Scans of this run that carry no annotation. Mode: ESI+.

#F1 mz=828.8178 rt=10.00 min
major, 50-100%	216.9204, 226.9500
moderate, 10-50%	158.9639, 218.9227, 286.9099, 352.8969, 362.9278, 420.8874
minor, 0-10%	150.9233, 158.9411, 175.0375, 227.9551, 243.9420, 284.8996, 294.9406, 352.8503, 354.8545, 354.8872, 355.9113, 410.8378, 422.8825, 684.5831

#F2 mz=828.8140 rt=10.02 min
major, 50-100%	226.9489
moderate, 10-50%	158.9618, 216.9225, 218.9195, 352.8913, 420.8824
minor, 0-10%	135.0045, 226.8894, 227.9586, 268.9279, 284.9115, 286.9086, 294.9367, 354.8963, 362.9160, 362.9359, 367.0975, 373.2271, 422.8771, 430.9102, 488.8520, 488.8834

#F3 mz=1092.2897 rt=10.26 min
major, 50-100%	226.9536, 1092.2848
moderate, 10-50%	216.9234, 241.0625, 270.9780, 299.0549, 352.8971, 355.0641, 357.0715, 362.9376, 430.9133, 682.8138
minor, 0-10%	158.9596, 240.0018, 270.9541, 294.9303, 362.9092, 373.0934, 410.8198, 420.8820, 480.8091, 684.8278

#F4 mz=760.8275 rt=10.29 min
major, 50-100%	226.9500
moderate, 10-50%	158.9619, 216.9236, 218.9194, 270.9765, 352.9001
minor, 0-10%	135.0039, 200.9503, 284.9073, 294.9331, 352.8587, 362.9333, 420.8751, 430.8747

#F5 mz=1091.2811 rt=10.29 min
major, 50-100%	226.9519, 1091.2780
moderate, 10-50%	216.9247, 237.0814, 294.9352, 355.0706, 357.0641, 371.0909, 406.9470
minor, 0-10%	227.9518, 238.0563, 270.9764, 311.1024, 356.0744, 359.0401, 362.9312, 373.0937, 429.0670, 430.9211, 556.8638, 612.8392, 682.8204

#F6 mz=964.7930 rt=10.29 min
major, 50-100%	226.9529
moderate, 10-50%	158.9660, 172.0417, 216.9238, 218.9136, 294.9398, 352.9090, 362.9232, 420.8799, 422.8765, 430.9026, 488.8655
minor, 0-10%	135.0022, 174.9539, 217.8990, 228.9613, 284.8960, 298.0211, 420.8375, 557.9506, 566.8969, 624.8585

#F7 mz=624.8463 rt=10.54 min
major, 50-100%	226.9510, 622.0266
moderate, 10-50%	158.9617, 216.9250, 477.9939, 540.0001, 621.9301, 623.0186
minor, 0-10%	135.0005, 156.9910, 162.0505, 176.0589, 200.9475, 218.9173, 227.9463, 292.9426, 331.9586, 393.9613, 476.0061, 557.9997, 559.0356, 621.8751

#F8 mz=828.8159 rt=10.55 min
major, 50-100%	216.9235, 226.9497
moderate, 10-50%	158.9625, 200.9574, 352.8917, 354.9057, 362.9216, 420.8847, 430.9055, 488.8710
minor, 0-10%	176.0697, 218.9152, 227.9550, 270.9777, 283.0033, 284.8842, 294.9055, 294.9442, 353.0604, 421.8932, 422.8896, 825.6808

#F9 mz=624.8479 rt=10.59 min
major, 50-100%	226.9499, 622.0297
moderate, 10-50%	158.9636, 200.9524, 216.9167, 218.9150, 226.9136, 393.9685, 540.0107, 621.9232, 622.9971, 623.0369
minor, 0-10%	156.9890, 190.0475, 270.9833, 294.9323, 362.9155, 457.9821, 477.9811, 478.0103, 558.0244, 623.3174

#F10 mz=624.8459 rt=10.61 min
major, 50-100%	158.9641, 226.9527, 622.0276
moderate, 10-50%	216.9252, 218.9161, 352.8855, 393.9780, 413.9771, 477.9921, 540.0054, 558.0232, 621.9103, 623.0342
minor, 0-10%	200.9509, 213.0058, 216.8841, 227.9501, 287.9353, 352.9507, 362.9138, 475.9570, 475.9982

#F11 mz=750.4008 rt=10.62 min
major, 50-100%	709.3801, 711.3779
moderate, 10-50%	226.9479, 710.3828, 712.3893
minor, 0-10%	134.9965, 158.9631, 200.9576, 216.9237, 218.9232, 270.9753, 616.5313, 616.5703, 711.2424, 712.3289, 713.3911, 750.4057

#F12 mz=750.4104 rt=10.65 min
major, 50-100%	709.3813, 711.3815
moderate, 10-50%	710.3867, 712.3802
minor, 0-10%	226.9513, 713.3935

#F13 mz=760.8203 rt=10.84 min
major, 50-100%	226.9505
moderate, 10-50%	158.9631, 216.9245, 218.9208, 352.8984
minor, 0-10%	100.0639, 176.0527, 226.9189, 227.9470, 270.9718, 284.9174, 286.0548, 294.9437, 296.9828, 312.0541, 354.8917, 362.9202, 417.9347, 420.9539, 421.8835, 422.8759, 498.9056

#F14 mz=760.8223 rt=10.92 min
major, 50-100%	216.9217, 226.9486
moderate, 10-50%	158.9633, 218.9173, 226.9129, 294.9413, 352.8965
minor, 0-10%	134.9995, 160.9992, 162.0496, 217.0825, 227.9482, 255.0469, 270.9750, 284.9126, 295.9335, 311.9085, 336.9277, 354.8705, 416.9765, 420.8899, 559.0155

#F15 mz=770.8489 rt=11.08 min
major, 50-100%	226.9507
moderate, 10-50%	158.9630, 294.9345, 362.9246
minor, 0-10%	227.9546, 430.9078

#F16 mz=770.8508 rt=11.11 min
major, 50-100%	226.9496
moderate, 10-50%	158.9623, 362.9245
minor, 0-10%	294.9361, 430.9109

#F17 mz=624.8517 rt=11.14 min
major, 50-100%	226.9529, 622.0342
moderate, 10-50%	158.9639, 216.9207, 218.9172, 475.9848, 540.0023, 621.9509, 623.0394
minor, 0-10%	214.9857, 227.9577, 286.9817, 287.9482, 331.9484, 352.9086, 355.1454, 393.9779, 455.9906, 477.9933, 539.9584, 540.9600, 558.0413

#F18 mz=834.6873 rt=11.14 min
major, 50-100%	226.9505
moderate, 10-50%	158.9636, 294.9360, 362.9237, 834.6748
minor, 0-10%	216.9151, 227.9467, 228.9543, 373.2520, 430.8382, 430.9077, 498.8878

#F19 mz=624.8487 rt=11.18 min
major, 50-100%	226.9518, 622.0323
moderate, 10-50%	158.9603, 216.9232, 218.0721, 477.9953, 540.0095, 540.9969, 558.0276, 623.0323
minor, 0-10%	162.0406, 175.0290, 218.9192, 243.9526, 269.2489, 286.9842, 361.1848, 393.9715, 475.9794, 539.8849, 539.9742, 622.9770

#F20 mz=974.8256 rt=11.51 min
major, 50-100%	226.9530
moderate, 10-50%	294.9349, 362.8844, 362.9276, 430.9152, 498.9111
minor, 0-10%	134.9857, 158.9609, 176.0703, 363.9365, 431.8905, 566.8942, 634.8804, 702.8608

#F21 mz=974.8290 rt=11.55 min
major, 50-100%	226.9516
moderate, 10-50%	158.9667, 294.9440, 362.9317, 430.9189, 498.9039
minor, 0-10%	227.9577, 241.0736, 363.9147, 430.8156, 431.9229, 566.9050, 634.8576, 634.8916, 702.8760

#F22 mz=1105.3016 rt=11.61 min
major, 50-100%	226.9528, 237.0798, 1105.2953
moderate, 10-50%	238.0796, 239.0766, 362.9222, 430.9139, 498.9133, 634.8804, 702.8591
minor, 0-10%	158.9636, 225.0423, 270.9812, 311.0994, 312.1007, 406.9630, 420.8867, 558.7444, 559.9669, 624.8575, 630.9171, 763.8802

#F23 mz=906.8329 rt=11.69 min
major, 50-100%	226.9522
moderate, 10-50%	158.9637, 294.9403, 362.9238, 430.9196
minor, 0-10%	200.9515, 363.9342, 498.8736, 498.9077, 566.8965

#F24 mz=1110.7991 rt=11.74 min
major, 50-100%	226.9544, 362.9248, 430.9159
moderate, 10-50%	158.9614, 294.9372, 430.8315, 498.9017, 566.8701, 634.8795, 702.8708, 1107.2992
minor, 0-10%	243.9307, 420.8810, 431.9165, 501.9686, 567.8876, 634.8255, 702.8233, 770.8452, 838.8518, 1106.2965, 1108.3142

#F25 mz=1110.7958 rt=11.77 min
major, 50-100%	226.9491, 362.9206, 430.9120
moderate, 10-50%	158.9571, 294.9219, 312.0323, 498.8966, 499.8900, 566.8824, 634.8580, 702.8704, 770.8554
minor, 0-10%	226.9052, 227.9621, 229.0844, 241.0697, 352.8961, 362.8528, 431.8971, 433.9745, 838.8013, 1107.2673

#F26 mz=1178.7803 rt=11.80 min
major, 50-100%	226.9483, 430.9143
moderate, 10-50%	158.9698, 294.9263, 362.8961, 362.9274, 498.9066, 566.8853, 634.8807, 702.8600
minor, 0-10%	200.9323, 227.9565, 256.9647, 268.9280, 420.9094, 430.8133, 431.8960, 635.8724, 703.8716, 770.7667, 770.8656, 838.8565

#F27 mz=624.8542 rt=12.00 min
major, 50-100%	226.9513, 622.0302
moderate, 10-50%	135.0043, 158.9632, 216.8920, 216.9213, 540.0114, 621.9057, 623.0374
minor, 0-10%	175.0355, 200.9136, 218.9132, 283.2516, 288.9350, 294.9330, 393.9718, 413.9880, 455.9811, 477.9780, 542.0144, 558.0171, 622.9766

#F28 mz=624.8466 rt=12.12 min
major, 50-100%	226.9514, 622.0316
moderate, 10-50%	158.9627, 200.9430, 216.9210, 539.9879, 623.0320
minor, 0-10%	218.9176, 290.9213, 294.9334, 329.9480, 353.9555, 413.9760, 415.9700, 475.9421, 475.9855, 476.0169, 477.9432, 477.9882, 557.9888, 558.0428, 622.9739

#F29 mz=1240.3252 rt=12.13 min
major, 50-100%	226.9500, 1240.3171
moderate, 10-50%	216.9203
minor, 0-10%	158.9628, 225.0461, 238.0750, 294.9316, 352.9076, 362.9200, 371.0854, 373.1154, 422.8842, 430.9096, 488.8757, 498.8972, 556.8015, 556.8778, 573.8463, 626.8536, 692.8323, 694.8581, 828.7957

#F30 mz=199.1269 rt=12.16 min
major, 50-100%	181.1148
moderate, 10-50%	169.0436, 169.0788, 182.1138
minor, 0-10%	95.0623, 141.0492, 148.9778, 153.0421, 155.0229, 170.0809, 171.0773, 173.0412

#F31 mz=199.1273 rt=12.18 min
major, 50-100%	181.1147
moderate, 10-50%	148.9767, 169.0803
minor, 0-10%	150.9736, 153.0504, 155.0356, 166.0816, 169.0406, 170.0889, 173.0397, 181.0761, 182.1111, 183.1147

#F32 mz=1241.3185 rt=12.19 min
major, 50-100%	226.9509, 1239.3258, 1241.3226
moderate, 10-50%	158.9652, 294.9429, 362.9274, 430.9072
minor, 0-10%	216.9143, 336.9565, 352.8887, 420.8680, 430.7993, 488.8321, 498.8754, 540.8735, 556.8561, 566.8668, 634.8660, 702.8400, 770.8586, 906.8331, 1239.1017

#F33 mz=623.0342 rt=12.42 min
major, 50-100%	540.0070, 623.0298
moderate, 10-50%	289.9436, 331.9530, 351.9607, 393.9720, 413.9731, 415.9721, 455.9824, 475.9925, 477.9864, 541.0190, 558.0131
minor, 0-10%	287.9468, 290.9250, 291.9412, 349.9613, 353.9557, 393.9157, 395.9649, 457.9875, 478.9875

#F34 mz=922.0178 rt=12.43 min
major, 50-100%	922.0177
moderate, 10-50%	301.1369
minor, 0-10%	226.9447, 288.9201, 322.8318, 518.8312

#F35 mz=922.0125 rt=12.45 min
major, 50-100%	922.0170
moderate, 10-50%	301.1393
minor, 0-10%	226.9474, 237.9117, 284.9161, 288.9204, 302.1066, 302.1397, 434.9504, 540.9972, 676.8252, 677.9964, 789.8636, 789.9471, 790.0013, 870.5392

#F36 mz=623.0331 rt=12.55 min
major, 50-100%	540.0081, 623.0327
moderate, 10-50%	331.9520, 393.9704, 413.9774, 415.9728, 455.9868, 475.9923, 477.9897, 541.0088, 558.0128
minor, 0-10%	287.9497, 289.9450, 329.9599, 333.9505, 351.9610, 353.9562, 373.9581, 395.9662, 457.9887, 478.9951, 539.9080

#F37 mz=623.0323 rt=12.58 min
major, 50-100%	540.0058, 623.0319
moderate, 10-50%	331.9549, 351.9611, 393.9699, 413.9751, 415.9715, 455.9882, 475.9943, 477.9879, 541.0104, 558.0195
minor, 0-10%	269.9338, 287.9471, 289.9430, 290.9254, 291.9347, 353.9574, 395.9655, 457.9883, 478.9870, 559.0203

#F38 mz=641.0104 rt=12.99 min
major, 50-100%	601.9666, 602.0319, 603.0264
moderate, 10-50%	250.9741, 378.9269, 537.2624

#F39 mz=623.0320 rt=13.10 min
major, 50-100%	540.0079, 623.0325
moderate, 10-50%	331.9506, 393.9694, 413.9776, 415.9717, 455.9877, 475.9927, 477.9901, 541.0102, 558.0183
minor, 0-10%	269.9362, 287.9460, 289.9442, 290.9257, 291.9396, 349.9637, 351.9615, 353.9546, 395.9659, 457.9838, 478.9777

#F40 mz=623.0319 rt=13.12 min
major, 50-100%	540.0059, 623.0323
moderate, 10-50%	331.9551, 351.9594, 393.9700, 413.9752, 415.9732, 455.9868, 475.9932, 477.9895, 541.0084, 558.0167
minor, 0-10%	125.9923, 269.9365, 287.9491, 289.9425, 291.9379, 353.9526, 373.9648, 395.9633, 457.9801, 478.9901

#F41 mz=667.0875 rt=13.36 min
major, 50-100%	622.0314
moderate, 10-50%	477.9914, 623.0351
minor, 0-10%	539.9838, 558.0192, 621.9387

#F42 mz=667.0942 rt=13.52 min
major, 50-100%	622.0319
moderate, 10-50%	540.0115, 621.9459, 623.0139, 623.0415
minor, 0-10%	289.9488, 456.0013, 477.9819, 557.9988, 558.0284, 602.0121

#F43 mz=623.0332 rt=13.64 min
major, 50-100%	540.0057, 623.0323
moderate, 10-50%	331.9520, 351.9589, 393.9703, 413.9787, 415.9723, 455.9873, 475.9926, 477.9905, 541.0092, 558.0162
minor, 0-10%	267.9416, 269.9377, 287.9482, 289.9410, 291.9389, 329.9591, 353.9576, 373.9658, 457.9845, 478.9835

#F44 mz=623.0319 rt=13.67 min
major, 50-100%	540.0057, 623.0319
moderate, 10-50%	331.9514, 393.9707, 413.9757, 415.9721, 455.9865, 475.9923, 477.9898, 541.0053, 558.0174
minor, 0-10%	269.9361, 287.9479, 289.9401, 290.9263, 333.9482, 351.9608, 353.9512, 373.9606, 395.9653, 457.9816, 478.9782

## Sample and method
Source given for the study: animalia
Instrument: maXis
Preparation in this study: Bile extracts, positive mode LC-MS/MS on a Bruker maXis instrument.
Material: bile
Method: positive mode LC-MS/MS, maXis
Dataset: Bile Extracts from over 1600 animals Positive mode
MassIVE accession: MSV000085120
